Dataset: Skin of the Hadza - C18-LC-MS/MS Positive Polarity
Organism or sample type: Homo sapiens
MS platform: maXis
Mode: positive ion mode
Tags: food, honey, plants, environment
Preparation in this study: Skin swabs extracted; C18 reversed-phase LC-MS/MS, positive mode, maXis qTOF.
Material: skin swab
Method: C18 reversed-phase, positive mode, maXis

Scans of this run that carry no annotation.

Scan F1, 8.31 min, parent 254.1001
strong (>30%): 172.0958 254.1005
medium (5-30%): 87.0441 109.0278 133.0824 168.1129 174.1021 184.8915 194.0838 197.0727 211.1075 222.1444 236.1068 239.1522 250.1266

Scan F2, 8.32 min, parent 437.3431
strong (>30%): 437.3443
medium (5-30%): 173.1382 187.1614 189.1741 193.1655 201.1605 214.1140 245.1928 248.2063 249.2504 281.1837 287.2302 296.0920 350.2980 362.2462 420.4229 435.3477 435.3802

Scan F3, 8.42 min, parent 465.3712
strong (>30%): 465.3716
medium (5-30%): 82.9892 119.0921 162.9078 223.0994 263.9398 340.3627 353.2627 353.8824 377.2202 400.2390 400.2679 402.2295 423.1660 423.2477 423.3315 454.2518 463.3439

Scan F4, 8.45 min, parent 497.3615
strong (>30%): 455.3494 457.3614 497.3614
medium (5-30%): 89.0570 129.0513 157.1011 196.1693 247.0575 338.2667 356.2650 388.7827 439.3168 453.3355 457.3120 459.3466 494.3436 495.3423 495.8509

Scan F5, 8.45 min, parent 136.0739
strong (>30%): 136.0752
medium (5-30%): 92.0576 110.0661 115.9604 122.0699

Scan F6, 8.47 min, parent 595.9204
strong (>30%): 89.0600 133.0830 144.0805 177.1191 185.0805 230.1506 254.1451 336.2668 455.3572 538.3117 561.3828 584.9218 585.3516 587.4038 587.9014 588.0773 588.4342 595.9232

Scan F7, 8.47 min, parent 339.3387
strong (>30%): 82.9421 107.0850 111.1177 115.0842 119.9354 171.1358 185.2158 189.1299 219.1730 226.2164 279.2693 298.3020 337.1245 337.3177 339.3430
medium (5-30%): 122.1029 256.2700 280.1438

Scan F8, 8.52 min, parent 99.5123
strong (>30%): 88.5080 88.8319 97.0077 99.5094

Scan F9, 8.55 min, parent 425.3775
strong (>30%): 89.8956 121.1018 161.1336 175.1500 177.1608 203.1772 205.1962 206.1648 214.1686 228.1791 271.2436 341.2894 351.3619 384.8485 407.3736 423.3557 423.4331 425.3807

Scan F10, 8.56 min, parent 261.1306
strong (>30%): 261.1302
medium (5-30%): 173.1351 191.0870 201.1655 204.0918 217.0412 232.1273
weak (<5%): 169.9530 219.1022

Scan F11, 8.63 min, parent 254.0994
strong (>30%): 172.0949 194.0888 239.1530 254.0992
medium (5-30%): 133.0843 147.1173 156.0659 167.1060 173.1004 195.0900 207.0821 210.2239 214.1132 235.1295

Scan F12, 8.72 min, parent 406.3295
strong (>30%): 406.3265
medium (5-30%): 113.0582 133.0865 147.0039 172.1161 192.1353 219.9238 231.2130 240.2358 282.2837 299.2980 312.2757 360.3890 361.3218 362.3530 378.3311 390.3710 393.9539

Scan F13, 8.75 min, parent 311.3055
strong (>30%): 242.8499 311.3060
medium (5-30%): 121.1028 153.1683 161.1106 178.0905 184.8908 213.2004 239.1615 242.9242 243.0327 250.1540 253.1977 266.2892 267.1172 268.2948 309.1565 309.2929

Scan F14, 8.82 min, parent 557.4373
strong (>30%): 111.1195 216.9206 429.3710 557.4357
medium (5-30%): 94.0615 111.0881 175.0102 196.0795 198.0919 320.7430 387.2188 406.3257 420.8243 425.2857 481.3120 542.4789 554.3870 555.4340

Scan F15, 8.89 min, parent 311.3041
strong (>30%): 97.0975 99.0784 113.0940 184.8988 189.1075 228.2236 234.2246 237.0262 237.2711 239.1398 252.1262 266.2858 267.1374 271.1844 281.2322 282.0964 293.1215 311.3069

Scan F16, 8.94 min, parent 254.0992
strong (>30%): 172.0993 239.1215 254.0990
medium (5-30%): 89.0567 95.0882 99.0804 121.0874 170.0978 173.1033 184.8907 184.9772 189.9259 193.2032 207.9754 211.2280 214.2002 226.1141 236.1150

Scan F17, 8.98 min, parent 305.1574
strong (>30%): 129.0193 305.1573
medium (5-30%): 82.9473 90.9751 123.0777 135.0039 155.0639 159.1156 162.9073 171.0170 212.2319 220.0240 238.8480 245.8801 251.9938 258.1122 286.1179 303.1661

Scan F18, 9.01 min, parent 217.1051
strong (>30%): 217.1030
medium (5-30%): 80.9462 82.9441 135.9296 146.0725 163.1434 169.9424 201.1145
weak (<5%): 82.9836 199.1765 202.1534

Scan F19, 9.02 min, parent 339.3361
strong (>30%): 339.3374
medium (5-30%): 96.0893 113.1470 114.0922 151.1500 195.2121 196.2161 237.1152 253.2294 254.2492 289.6837 294.9354 322.2084 322.3125 323.1691 337.1015 337.1818 337.3235

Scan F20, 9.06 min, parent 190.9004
strong (>30%): 87.0456 101.0594 119.9830 131.0841 137.1120 138.1032 150.0642 155.0516 167.9654 173.0930 175.0577 190.9043

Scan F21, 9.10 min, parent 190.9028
strong (>30%): 86.0579 87.0457 131.0622 131.0918 149.0868 151.1085 157.0634 173.1061 174.0911
medium (5-30%): 159.9469

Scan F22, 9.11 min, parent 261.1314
strong (>30%): 261.1314
medium (5-30%): 90.9752 132.9903 138.1056 169.0857 179.9528 192.1161 198.9747 199.0195 203.0959 205.0785 219.1227 221.0162 229.2854
weak (<5%): 150.0667 195.0900 204.1570 214.1160

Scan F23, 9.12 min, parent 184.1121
strong (>30%): 116.9708 117.9814 125.0710 126.1093 138.9832 139.1215 160.9795 161.9724 184.1098
medium (5-30%): 83.0797 143.9609

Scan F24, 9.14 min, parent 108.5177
strong (>30%): 79.0540

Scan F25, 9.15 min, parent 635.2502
strong (>30%): 101.0435 156.0559 158.9703 205.1041 225.1617 228.0258 232.9032 237.1074 362.9324 378.2657 406.3304 479.2014 507.6870 563.2820 564.2498 631.5496 632.4733 635.2471

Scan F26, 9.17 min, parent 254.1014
strong (>30%): 87.0457 172.0966 173.0957 194.0767 208.0617 212.1366 213.1207 254.0990
medium (5-30%): 169.0806 171.1030 173.8525 182.1492 183.0438 185.1127 197.0611 199.0364 239.1533 240.7571

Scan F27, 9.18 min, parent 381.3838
strong (>30%): 97.0997 101.0715 126.1316 160.9695 171.1447 199.9669 222.2298 243.9668 314.8601 316.1349 320.3200 333.2399 338.3446 340.3554 341.3606 379.3299 379.3806 379.4500

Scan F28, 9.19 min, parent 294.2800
strong (>30%): 90.9761 135.1173 158.9756 183.1138 196.0910 198.1119 226.9563 234.1581 237.1828 247.2370 250.2424 253.1158 294.2784
medium (5-30%): 158.9623 171.1421 189.1160 227.9538 292.2989

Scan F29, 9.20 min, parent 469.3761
strong (>30%): 136.0109 142.0826 190.1345 212.0787 216.9343 217.1700 220.1776 269.8670 287.1820 319.1611 384.1662 421.3921 422.3534 424.1228 425.3890 453.3870 453.4251 467.3875

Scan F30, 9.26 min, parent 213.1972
strong (>30%): 94.0656 115.0521 120.0790 127.1228 134.0932 140.0471 140.1036 153.0677 155.0468 165.1279 169.0884 170.0982 171.1942 180.0863 185.1129 213.1969
medium (5-30%): 154.1198

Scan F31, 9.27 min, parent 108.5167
strong (>30%): 94.0501 108.5154
medium (5-30%): 85.8442

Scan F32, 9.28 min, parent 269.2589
strong (>30%): 269.2601
medium (5-30%): 90.9772 111.1135 135.0065 140.9025 148.0618 155.0518 158.1543 172.0902 173.0985 179.1404 186.1141 187.1091 195.1235 200.1207 211.0869 227.2551 260.7193

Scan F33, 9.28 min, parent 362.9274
strong (>30%): 158.9685 219.1788 226.0159 226.9509 227.9539 233.9118 239.1097 250.1104 277.2858 292.1631 295.0930 322.2089 361.1460 361.1731 361.2128 361.3073
medium (5-30%): 138.1268 247.1323

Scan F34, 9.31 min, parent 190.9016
strong (>30%): 80.9462 87.0429 91.9793 108.0644 123.0824 131.0851 132.0863 149.1113 150.0645
medium (5-30%): 122.0720

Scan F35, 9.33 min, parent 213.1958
strong (>30%): 82.9457 94.0637 97.0998 121.0615 129.1122 141.1009 170.1905 170.9498 199.0899 213.1996
medium (5-30%): 170.0931

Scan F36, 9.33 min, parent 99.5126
strong (>30%): 97.0097

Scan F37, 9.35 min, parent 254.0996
strong (>30%): 133.0891 140.0378 142.0685 154.0854 158.1244 167.0728 172.0970 184.8804 196.1135 211.9023 224.0744 239.1487 254.0991
weak (<5%): 252.2469

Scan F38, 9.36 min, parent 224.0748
strong (>30%): 111.0884 124.1169 124.1324 131.1079 140.9026 152.0402 163.1084 166.1285 181.9696 184.9859 224.0748
medium (5-30%): 104.9926 117.9751 194.1029 206.0879 207.0280

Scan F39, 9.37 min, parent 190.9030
strong (>30%): 119.0534 130.0832 144.0637 148.0837 150.1035 173.1169 174.0992 190.9003

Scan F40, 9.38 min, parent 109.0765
strong (>30%): 109.0760
medium (5-30%): 99.8600

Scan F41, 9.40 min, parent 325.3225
strong (>30%): 325.3227
medium (5-30%): 90.9759 98.0956 98.9205 104.0089 158.9658 164.0950 190.9113 191.9319 206.8936 227.2149 251.9061 261.8894 264.2628 279.9143 283.3275 309.2692 323.3094

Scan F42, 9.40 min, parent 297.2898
strong (>30%): 184.8897 297.2908
medium (5-30%): 90.9801 139.1499 145.1324 157.9969 193.1982 196.1052 198.2241 230.9869 234.0276 249.1368 252.8852 254.2466 254.2936 255.1509 280.2603 295.2879

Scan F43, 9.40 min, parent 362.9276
strong (>30%): 226.9523 361.1464
medium (5-30%): 90.9794 123.1178 158.9653 159.9691 163.0702 183.0468 224.0774 227.9631 232.9855 234.8861 235.2000 252.2691 294.9429 325.2677 361.1111 361.2318

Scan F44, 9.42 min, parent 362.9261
strong (>30%): 90.9730 158.9612 226.9516 361.1463
medium (5-30%): 96.0798 168.0560 198.1374 208.8859 212.1138 228.0292 283.2204 294.0968 304.2965 306.1235 321.3033 322.3406 344.2065 361.2736

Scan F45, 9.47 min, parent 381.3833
strong (>30%): 381.3828
medium (5-30%): 87.0551 97.1077 109.1025 121.0966 156.1382 168.9387 175.9563 184.8940 195.1376 221.2231 243.9481 291.3518 297.2866 320.2921 338.3417 364.3108 379.3925

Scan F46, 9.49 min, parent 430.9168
strong (>30%): 90.9735 133.0915 163.1515 224.0746 226.9521 226.9917 258.0332 297.2044 362.9195 403.3310 428.3021 429.0595 429.3028 429.4055
medium (5-30%): 101.0577 319.2931 362.3402 429.3643

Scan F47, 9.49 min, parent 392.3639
strong (>30%): 107.9695 121.1032 123.1156 125.0824 141.1076 208.9435 226.9737 227.7771 267.1667 300.0732 302.2435 318.1324 348.3168 350.3747 375.4143 377.3365 378.3322 392.3633

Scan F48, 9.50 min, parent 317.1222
strong (>30%): 317.1202
medium (5-30%): 124.1037 148.9367 151.0966 175.1134 182.9016 184.8941 189.9375 191.0213 214.1020 244.8656 245.1021 249.1119 257.2290 260.1133 275.1285 315.1571 315.1945

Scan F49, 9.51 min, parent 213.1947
strong (>30%): 195.0849 213.1957
medium (5-30%): 109.1004 119.0609 135.1037 170.0829 170.1866
weak (<5%): 136.8960

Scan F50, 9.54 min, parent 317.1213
strong (>30%): 203.0993 317.1249
medium (5-30%): 83.0581 132.9837 141.1294 143.0895 150.9281 155.0644 190.1184 226.1179 233.1496 241.1774 269.8611 273.0253 276.1783 293.0137 315.1537 315.1854

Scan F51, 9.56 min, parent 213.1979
strong (>30%): 213.1950
medium (5-30%): 97.0999 117.0571 120.0836 140.0403 152.0587 154.0930 168.0742 170.0732 170.0985 170.1927 185.1078 196.1110 197.1146 198.1011 210.8215
weak (<5%): 115.0801 132.0888

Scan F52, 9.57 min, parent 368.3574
strong (>30%): 87.0552 101.0757 130.0607 174.0207 175.9538 194.1668 224.1967 225.2040 256.2925 263.2814 294.2437 351.3480 366.3212 368.3607
medium (5-30%): 85.0889 243.9456 252.8570 366.3616

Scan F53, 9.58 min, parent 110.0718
strong (>30%): 97.0098 110.0727

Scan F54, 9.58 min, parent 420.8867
strong (>30%): 85.1031 132.9929 133.0870 156.1358 158.9673 216.9212 226.9522 226.9918 245.2330 281.2567 349.3307 364.1896 364.2845 373.3308 376.3218 406.3709 418.3092 419.2578

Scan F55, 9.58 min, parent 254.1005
strong (>30%): 167.0551 172.0954 173.1040 197.1153 214.1195 225.1981 239.1685 254.0966
medium (5-30%): 170.8461 175.9696 219.1174

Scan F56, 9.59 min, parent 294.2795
strong (>30%): 90.9761 158.9654 226.9503 294.2807
medium (5-30%): 124.0905 128.1091 154.0658 161.0128 165.1257 165.9647 219.1704 235.1088 237.1680 248.0932 253.1290 262.1246 265.2433 278.0019

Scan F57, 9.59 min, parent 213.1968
strong (>30%): 94.0657 119.0596 129.0514 152.9327 170.1893 196.0963 213.1971
medium (5-30%): 96.9197 108.0770 134.0965 154.0584 159.0886 168.2160 211.2577
weak (<5%): 87.8901

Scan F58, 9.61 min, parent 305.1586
strong (>30%): 305.1601
medium (5-30%): 113.0544 127.0334 186.0992 190.0445 231.1262 236.9232 238.9196 243.0181 245.1116 265.1235 275.2936 278.3269 303.1360 303.1776 303.2399
weak (<5%): 219.0674

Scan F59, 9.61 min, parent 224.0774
strong (>30%): 104.0455 160.1209 166.0903 177.1400 178.1337 181.1020 182.1926 224.0744
medium (5-30%): 139.0703 155.1189 179.9746 186.8920

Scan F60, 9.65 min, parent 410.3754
strong (>30%): 376.3241 410.3753
medium (5-30%): 89.0627 109.0984 148.1178 167.1476 189.1603 202.0863 207.1628 216.9255 221.1696 243.9396 262.2180 348.3286 367.3419 377.3227 380.3655 408.3216

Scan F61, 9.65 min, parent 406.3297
strong (>30%): 360.3312 361.3270 406.3301
medium (5-30%): 109.0984 122.0943 127.0850 136.0112 136.8263 215.0312 223.1234 266.1767 269.1334 320.8798 341.2036 360.2507 362.3342 391.3355 404.2978

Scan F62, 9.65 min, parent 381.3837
strong (>30%): 381.3842
medium (5-30%): 97.0980 126.0896 139.1501 142.9421 161.0154 172.1376 184.8969 243.9392 269.8710 294.3325 315.1150 337.3145 338.3436 341.1888 353.3220 364.3415 379.3663

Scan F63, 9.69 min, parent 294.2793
strong (>30%): 90.9760 158.9632 226.9543 294.2835
medium (5-30%): 90.9281 95.0886 107.9675 111.1179 159.9701 164.1028 164.1436 175.1136 181.1609 220.1348 225.0789 225.9746 265.2563 277.2732

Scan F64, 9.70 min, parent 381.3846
strong (>30%): 381.3850
medium (5-30%): 97.1078 123.1158 171.1396 210.2246 226.2198 226.9520 243.9466 252.0959 253.2715 277.2666 294.3121 311.0204 320.2996 336.8875 338.3300 346.8753 349.3012

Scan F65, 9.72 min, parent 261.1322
strong (>30%): 261.1332
medium (5-30%): 80.9499 158.9659 175.2242 188.1199 192.0810 192.9389 194.0977 195.0101 203.0882 217.1091 218.1386 243.1485 246.1494 258.0048
weak (<5%): 148.9344 163.0705 226.2736

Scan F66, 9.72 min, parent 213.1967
strong (>30%): 213.1934
medium (5-30%): 111.1179 169.0914 195.0879 195.1240
weak (<5%): 197.8300

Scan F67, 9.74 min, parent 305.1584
strong (>30%): 305.1599
medium (5-30%): 90.9755 151.0089 161.1088 162.9030 164.9394 199.1605 205.1646 218.9293 220.0132 238.9044 262.1763 265.1431 290.1690 303.1121
weak (<5%): 134.0706

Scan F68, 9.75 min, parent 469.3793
strong (>30%): 184.8889 303.9711 307.8309 467.3899 469.3797
medium (5-30%): 90.9733 104.9684 134.0683 144.9938 193.0466 198.1825 219.1749 224.0719 270.3286 285.8200 287.1757 352.1236 421.1854

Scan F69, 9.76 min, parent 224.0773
strong (>30%): 95.0208 119.0815 124.0906 137.9683 152.0431 155.0621 163.1161 165.0696 167.1118 170.0520 178.0993 182.9046 201.9903 207.1114 209.1105 224.0757
medium (5-30%): 125.0559 213.0998

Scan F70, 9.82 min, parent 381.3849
strong (>30%): 107.9636 381.3833
medium (5-30%): 106.9536 111.1159 125.1248 170.1532 171.1375 175.9593 222.2158 226.9531 243.9491 269.2674 277.2767 313.9869 321.3254 337.1834 338.3380 361.1724

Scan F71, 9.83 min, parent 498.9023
strong (>30%): 158.9653 226.9534 362.9289
medium (5-30%): 90.9755 137.0056 161.0205 166.1007 169.2053 229.1178 236.8989 244.1976 313.8777 356.2733 384.1987 405.0345 432.9650 439.2093 496.1882

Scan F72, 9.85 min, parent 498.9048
strong (>30%): 87.0460 90.9768 158.9681 226.9529 306.9004 316.8860 362.9306 364.8885 385.3180 450.9662 455.3677 467.1743 496.4026
medium (5-30%): 227.9516 229.0095 362.3522 456.1489 496.5205

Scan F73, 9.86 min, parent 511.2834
strong (>30%): 142.9392 469.3792
medium (5-30%): 133.0849 144.9771 147.0842 160.9495 184.8904 210.1152 224.0899 271.9789 287.1761 308.8960 315.2919 326.3272 463.2678 470.3827 509.1955 511.2862

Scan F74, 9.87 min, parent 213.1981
strong (>30%): 97.1040 119.0598 130.0881 159.0562 185.8175 195.0964 213.1989
medium (5-30%): 98.1097 135.1017 141.0990 150.0917 155.0746 157.0815 170.1895 195.1547 197.1205
